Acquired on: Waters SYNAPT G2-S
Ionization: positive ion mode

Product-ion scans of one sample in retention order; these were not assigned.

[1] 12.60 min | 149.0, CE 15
94.0 999
79.0 814
124.1 814
116.9 777
77.0 555
120.5 555

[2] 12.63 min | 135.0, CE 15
113.5 999
129.3 619
53.6 579
85.9 479
61.7 460
92.7 439
75.4 400
95.8 400
135.0 400
83.2 380
129.1 380
60.2 310
63.5 300
97.8 300
58.7 290
52.7 277
62.5 260
94.5 237

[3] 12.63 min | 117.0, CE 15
67.9 999
96.0 887
97.0 404
79.2 348
58.6 222
76.9 168
86.6 167

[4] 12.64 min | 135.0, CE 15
135.0 999
128.7 971
90.7 416
85.0 389

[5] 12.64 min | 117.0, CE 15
100.0 999
90.0 394
111.2 230

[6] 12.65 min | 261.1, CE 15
245.4 999
178.3 956
104.9 899
133.5 870
145.3 799
256.8 799
133.0 785
173.8 785
189.0 785
99.0 699
226.3 699
71.0 671
113.9 671
192.0 656
84.0 642
185.0 628
102.1 614
143.6 614

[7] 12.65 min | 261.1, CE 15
113.9 999
139.1 594
130.4 470
190.5 320
226.3 320
163.0 300
236.5 255
213.2 235
99.6 170
147.0 157
147.0 149
105.9 137
212.1 137
121.1 131
139.0 131
81.1 130
118.9 129
114.9 124

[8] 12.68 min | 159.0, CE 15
101.9 999
135.9 779
51.9 593
117.0 581
81.7 569
141.0 534
69.8 488
78.7 474
68.5 453
63.1 430
84.5 430
87.0 430
99.8 395
154.7 394
87.0 383
61.3 372
80.7 360
86.0 360

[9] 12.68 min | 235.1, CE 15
138.9 999
79.0 663
133.8 557
165.0 432
183.1 432
161.1 423
175.1 394
217.0 375
191.0 336
183.6 317
177.1 316
201.0 298
121.0 269
177.0 269
175.2 240
156.0 221
140.9 183
149.0 173

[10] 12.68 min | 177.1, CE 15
159.0 999
79.0 621
87.0 595
117.0 402
63.0 373
135.0 201
71.8 184
111.0 158
105.0 146
131.0 138
140.5 124
159.6 111
136.0 107
114.0 98
133.0 98
116.3 94
131.0 86
93.0 86

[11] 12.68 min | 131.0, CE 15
79.0 999
113.0 365

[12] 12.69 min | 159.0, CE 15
111.0 999
113.0 754
117.0 579
123.0 456
76.4 438
103.4 421
159.0 403
131.1 333
97.0 316
131.0 316
155.9 298
119.0 263
129.0 245

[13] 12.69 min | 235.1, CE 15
138.9 999
95.0 930
216.2 439
196.0 418
152.1 292
163.0 282
193.0 230
131.0 219
110.5 167
54.7 155
60.1 146
79.0 146
157.7 146
140.9 139
141.0 129

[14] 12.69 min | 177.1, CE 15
79.0 999
159.0 856
117.0 773
113.0 473
159.0 364
160.0 300
69.0 252
97.0 252
87.0 234
63.0 215
156.7 198
131.1 166
130.0 150
101.0 138
123.0 138
136.0 138
52.4 114
79.1 114

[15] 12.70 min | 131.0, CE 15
79.0 999
72.4 720

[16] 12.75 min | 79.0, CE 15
75.0 999
64.8 762
57.6 710
76.7 683
59.4 592
70.1 579
71.1 513
51.0 434
50.3 302
71.6 302
55.2 289
57.3 289
54.1 276
61.1 271
73.7 250
57.7 223
74.7 223
60.0 210

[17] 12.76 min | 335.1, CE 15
138.9 999
261.1 995
219.0 929
165.0 677
139.9 568
163.0 541
191.0 385
123.0 370
159.0 331
220.0 300
275.0 291
227.4 258
201.0 257
153.6 254
258.1 236
175.0 230
193.0 227
204.0 221

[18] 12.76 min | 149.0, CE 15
82.1 999
75.1 539
119.0 347
109.1 289
120.1 282

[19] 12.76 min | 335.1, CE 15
138.9 999
219.0 599
139.9 499
157.0 302
123.0 268
163.0 205
159.0 197
54.9 188
195.0 165
261.1 160
263.1 152
261.0 152
165.0 141
147.0 137
179.0 132
221.0 114
191.0 110
249.0 105

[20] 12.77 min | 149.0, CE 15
135.0 999
134.0 594
109.2 478
133.0 405

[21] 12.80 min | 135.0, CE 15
99.6 999
126.5 450
64.5 399
101.1 373
71.9 313
110.1 231
78.6 213
69.6 212
77.1 187
75.5 176
77.8 154
92.5 154
98.6 154
89.1 153
91.9 152
106.5 148
112.9 148
77.3 147

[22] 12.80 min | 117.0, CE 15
117.0 999
91.8 792
93.3 781
103.1 758

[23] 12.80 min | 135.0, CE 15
107.0 999
127.8 999

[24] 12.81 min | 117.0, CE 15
107.6 999

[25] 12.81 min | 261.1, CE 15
181.8 999
84.5 963
111.5 939
167.6 903
167.6 782
84.3 759
99.7 746
79.0 710
50.3 662
123.0 662
50.5 650
157.4 590
55.2 554
113.9 518
200.6 518
141.0 505
151.6 505
251.3 505

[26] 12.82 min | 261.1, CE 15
144.4 999
103.2 662
203.0 662
81.0 649
138.9 441
127.4 415
211.0 376
75.4 311
217.8 311
221.0 298
254.2 298
123.0 272
202.0 272
222.3 272
224.6 272
210.3 269
147.0 260
151.8 260

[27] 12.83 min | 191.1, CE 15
113.0 999
95.1 906
50.1 893
61.1 866
71.2 853
113.7 813
79.0 786
128.3 786
179.1 786
174.1 773
156.7 679
165.3 626
53.0 586
99.6 573
92.3 559
117.4 546
85.0 533
179.2 519

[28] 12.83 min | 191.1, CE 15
54.3 999
117.0 999
77.0 865
90.7 716
159.2 611
103.0 597
183.6 522
131.0 418
179.0 403
97.0 283
127.0 283
141.0 268
121.0 267
113.0 265
69.3 239
160.0 236
117.0 224
149.7 224

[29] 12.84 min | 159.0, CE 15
56.4 999
82.3 987
81.8 951
109.8 701
141.0 654
54.5 619
117.0 583
113.9 511
72.8 488
89.0 476
82.4 464
89.0 464
90.0 464
115.9 464
159.0 464
52.7 452
113.0 404
87.0 392

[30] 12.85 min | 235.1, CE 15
138.9 999
139.0 710
81.1 395
156.8 326
191.0 287
209.0 264
192.0 256
156.3 248
165.0 240
120.9 232
113.8 225
96.2 217
149.0 170
157.2 170
105.0 163
167.0 155
123.0 154
129.0 147

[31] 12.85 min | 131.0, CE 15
113.0 999
79.0 489
60.6 333

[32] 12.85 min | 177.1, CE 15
159.0 999
117.0 710
103.0 550
87.0 485
101.0 464
131.0 420
99.0 311
137.0 290
63.0 245
79.0 239
97.0 232
136.0 210
135.0 210
159.0 207
135.0 174
79.0 174
111.0 159
115.0 145

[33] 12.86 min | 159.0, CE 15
159.0 999
117.0 853
87.0 607
113.0 526
63.0 523
101.0 446
99.0 419
117.1 391
75.1 351
129.0 338
117.0 319
77.0 257

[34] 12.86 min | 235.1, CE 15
138.9 999
56.1 183
159.0 148
230.1 145
155.1 127
89.0 107
56.9 88
164.0 79
123.0 78
157.0 72
117.0 65

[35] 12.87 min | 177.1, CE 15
79.0 999
117.0 702
159.0 555
103.0 411
63.0 386
131.0 376
160.0 357
133.0 233
129.0 178
111.0 168
135.0 163
141.0 158
79.0 145
89.0 124
104.0 114
114.0 113
111.1 79
59.9 74

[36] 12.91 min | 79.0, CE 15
52.1 999
53.7 916
61.1 645
77.0 630
62.2 538
54.6 461
52.2 415
50.3 400
59.6 400
55.8 273
65.0 230

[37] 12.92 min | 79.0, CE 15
77.4 999

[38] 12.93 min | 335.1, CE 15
138.9 999
219.0 720
165.0 680
261.0 525
220.0 481
191.0 410
157.0 391
123.0 351
163.0 303
157.3 267
139.4 253
261.1 243
182.9 242
93.0 231
130.8 223
222.9 223
187.8 218
300.1 215

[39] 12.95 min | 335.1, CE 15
138.9 999
157.0 529
195.0 449
219.0 373
140.9 359
123.0 338
201.9 280
104.9 277
261.1 275
165.0 228
139.0 224
179.0 215
137.0 201
202.0 193
203.0 185
163.0 174
239.0 155
157.0 153

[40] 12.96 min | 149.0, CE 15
134.5 999
53.0 979
112.6 959
103.7 857
146.7 796
106.8 755
97.1 673
113.4 653
125.9 653
91.2 591
126.8 591
79.7 571
114.6 571
88.7 530
109.4 530
93.6 483
51.4 449
53.6 428

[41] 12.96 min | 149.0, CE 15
138.1 999
142.3 421

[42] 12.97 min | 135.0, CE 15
73.0 999
131.0 738
105.0 722
117.5 630
55.3 392
127.0 346
117.6 338
57.7 315
102.8 307
80.5 300
112.9 261
112.7 246
62.4 230
93.6 230
120.5 230
104.3 215
78.4 214
110.1 207

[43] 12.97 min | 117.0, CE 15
100.2 999
86.4 666
54.0 466
57.7 250

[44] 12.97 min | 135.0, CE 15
122.6 999
74.1 882
120.0 627
105.0 557
106.0 349

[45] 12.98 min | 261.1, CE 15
88.7 999
122.4 784
91.8 768
178.7 768
210.4 753
239.9 738
251.8 722
79.0 692
103.1 676
246.2 676
206.6 661
172.0 645
212.1 645
224.8 630
256.5 630
106.1 599
176.3 599
146.0 584

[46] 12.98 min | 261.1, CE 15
147.0 999
138.9 968
155.7 578
237.1 578
183.0 531
175.0 484
123.0 483
253.0 406
136.0 375
139.0 375
90.3 359
219.0 359
212.1 328
214.3 312
166.6 281
103.0 265
192.8 265
165.1 219

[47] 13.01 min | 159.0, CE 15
117.0 999
122.9 607
111.0 561
159.0 511
95.7 494
80.0 443
50.1 420
83.2 403
53.4 352
87.0 290
57.5 278
75.2 272
123.9 272
82.8 267
113.0 255
114.7 244
85.0 238
131.0 238

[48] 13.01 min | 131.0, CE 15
99.5 999
87.9 825

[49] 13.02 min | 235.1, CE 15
138.9 999
230.1 859
219.0 732
122.1 703
135.0 563
79.0 549
191.0 492
165.0 436
157.0 310
201.0 310
221.0 310
175.0 279
104.9 253
219.0 239
139.9 211
183.0 211
235.0 211

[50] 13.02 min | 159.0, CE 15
75.4 999
129.0 999
131.0 704
113.0 560
117.3 536
118.0 536
159.0 536
117.0 477
63.0 366
65.0 366
79.0 366
119.0 366
131.1 366
61.0 341
113.5 341

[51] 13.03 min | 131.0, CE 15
120.3 999

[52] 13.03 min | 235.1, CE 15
157.0 999
120.9 375
138.9 289
216.6 195
115.0 172
129.0 164
136.1 148
163.0 148
189.0 148
139.1 125

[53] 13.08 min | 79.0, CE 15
62.8 999
72.5 998
70.8 893
65.7 711
66.1 636
68.6 529
59.7 484
55.4 409
67.9 409
51.7 360
72.6 329
55.4 317
71.5 303
72.5 226
62.4 212

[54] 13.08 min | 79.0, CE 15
76.6 999

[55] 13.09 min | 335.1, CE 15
138.9 999
261.1 336
219.0 315
123.0 287
201.0 235
163.0 216
165.0 188
191.0 149
157.0 148
303.5 135
127.9 133
139.9 127
177.5 127
221.0 113
252.7 113
232.2 97
232.6 97
208.8 94

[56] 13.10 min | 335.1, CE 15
138.9 999
159.0 556
261.1 525
219.0 462
157.0 423
191.0 297
163.0 280
201.0 244
195.0 172
183.0 163
327.4 145
165.0 141
187.0 139
263.1 137
123.0 130
312.4 130
221.0 122
217.1 119

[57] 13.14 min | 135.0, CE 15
110.8 999
123.7 763
61.3 749
112.6 749
88.5 646
93.9 646
58.8 617
84.6 573
100.2 573
115.7 573
52.7 500
105.1 485
51.1 455
92.4 455
67.9 426
75.8 352
95.6 337
91.9 323

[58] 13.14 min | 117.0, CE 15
94.9 999
90.2 535

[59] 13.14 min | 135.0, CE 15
129.5 999
120.0 699
135.0 558
79.0 433

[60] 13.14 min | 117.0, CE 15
99.7 999

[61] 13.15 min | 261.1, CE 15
230.1 999
244.6 999
222.4 939
237.0 844
168.5 809
181.5 749
153.4 725
235.1 678
138.9 666
85.0 642
61.0 630
221.3 619
179.7 606
183.6 559
102.1 500
143.6 500
133.9 488
126.4 476

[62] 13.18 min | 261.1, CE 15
105.9 999
150.9 726
219.0 545
203.0 522
113.0 470
138.0 431
154.1 431
144.9 409
166.0 409
79.0 406
138.9 376
261.1 363
246.1 340

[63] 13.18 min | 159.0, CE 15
123.3 999
136.1 919
79.0 684
135.8 583
87.0 575
117.0 471
147.6 440
113.0 408
88.1 376
77.0 368
75.9 360
82.3 296
129.0 277
57.3 265
83.9 256
112.8 248
156.8 232
140.9 224

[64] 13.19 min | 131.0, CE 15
79.0 999
120.9 999
93.0 558
87.0 441
82.6 411
105.7 411

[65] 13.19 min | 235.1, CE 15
138.9 999
157.0 350
117.0 342
139.9 314
82.1 307
114.1 235
195.0 200
160.0 185
162.4 171
191.0 171
222.0 171
235.1 149
84.1 143
163.0 143
116.4 136
183.0 136
194.4 136
114.9 128

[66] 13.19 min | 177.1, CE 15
159.0 999
79.0 546
111.0 453
117.0 413
129.0 342
131.1 284
113.0 240
131.0 209
135.0 204
89.0 178
130.0 161
87.0 146
141.0 120
115.0 102
119.0 102
104.7 89
145.0 89
67.1 84

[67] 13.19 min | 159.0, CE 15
117.0 999
159.0 206
103.0 182
62.0 153
113.0 153
87.0 147
89.0 129
141.0 94
99.0 82
141.1 82

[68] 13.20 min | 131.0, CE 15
97.0 999
85.0 826
113.0 759

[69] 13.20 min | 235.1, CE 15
138.9 999
120.9 749
66.6 547
201.0 487
225.7 476
165.0 392
168.3 321
123.0 226
168.9 214
159.0 200
79.2 178
140.9 178
165.1 166

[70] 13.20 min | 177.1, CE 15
79.0 999
117.0 879
159.0 581
105.0 535
129.0 405
85.0 382
137.0 336
80.0 329
111.0 283
141.0 245
63.0 237
103.0 237
117.0 214
81.1 198
135.0 183
131.0 176
127.3 153
133.2 153

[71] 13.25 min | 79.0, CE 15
64.3 999
60.5 829
59.8 603
62.0 487
76.5 377
71.5 358
60.8 351
75.1 339
63.7 283
56.0 264

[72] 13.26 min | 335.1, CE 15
138.9 999
219.0 451
165.0 353
191.0 340
261.0 306
157.0 284
123.0 261
159.0 257
261.1 212
177.0 179
163.0 178
203.0 171
189.0 169
79.1 157
167.0 153
181.0 153
237.3 146
296.7 146

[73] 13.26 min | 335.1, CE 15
138.9 999
261.1 660
123.0 533
157.0 416
219.0 309
79.1 232
181.0 215
163.0 198
139.9 179
191.0 178
195.0 174
104.9 167
139.3 165
202.9 157
165.0 145
79.0 139
201.0 137
164.0 133

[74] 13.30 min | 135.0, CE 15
107.2 999
60.8 986
60.9 739
74.7 727
66.4 688
77.0 661
81.9 661
132.4 597
96.0 571
66.8 558
53.1 532
61.7 519
74.3 507
59.5 506
95.8 506
99.9 480
118.1 480
105.7 467
